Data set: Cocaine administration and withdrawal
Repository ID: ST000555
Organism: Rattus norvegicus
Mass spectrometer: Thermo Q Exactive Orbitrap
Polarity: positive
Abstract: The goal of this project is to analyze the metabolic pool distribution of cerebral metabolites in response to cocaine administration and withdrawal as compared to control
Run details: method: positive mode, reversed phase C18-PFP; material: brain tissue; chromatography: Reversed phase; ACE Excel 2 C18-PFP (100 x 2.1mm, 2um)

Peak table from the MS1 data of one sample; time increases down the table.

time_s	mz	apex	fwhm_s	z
144	675.4	2.8e4	2	-
144	975.8	2.8e4	2	1
144	292.3	2.9e4	2	-
145	162.1	4.0e4	19	-
145	686.2	6.0e4	2	-
145	345.1	2.6e4	3	-
145	605.9	6.3e4	3	-
145	454.7	5.1e4	2	1
146	395.4	6.7e4	3	1
146	522.8	3.0e4	3	-
146	262.1	7.5e4	2	1
146	526.9	7.2e4	3	1
146	976.3	4.4e4	3	-
146	547.6	3.3e4	3	-
146	627.8	2.8e4	2	-
146	639.5	2.6e4	2	-
147	267.1	9.1e4	2	-
147	529.3	4.2e4	2	-
147	669.7	3.4e4	3	-
147	543.0	2.8e4	3	-
147	375.1	6.9e4	2	1
147	87.2	6.6e4	20	-
147	610.6	3.7e4	4	-
147	113.2	2.9e4	19	-
148	813.3	9.3e4	3	1
148	814.0	4.5e4	3	-
148	542.6	2.7e4	6	-
148	794.5	1.2e5	2	-
148	650.9	7.6e4	3	-
148	305.2	5.9e4	3	-
148	283.2	5.9e4	2	-
148	643.1	3.8e4	2	1
148	482.5	3.4e4	3	-
148	545.5	3.2e4	2	1
148	476.4	2.7e4	3	-
148	253.9	1.2e5	2	1
148	446.9	6.7e4	3	1
148	576.9	3.7e4	2	-
148	242.0	3.4e4	2	-
148	654.5	3.0e4	3	-
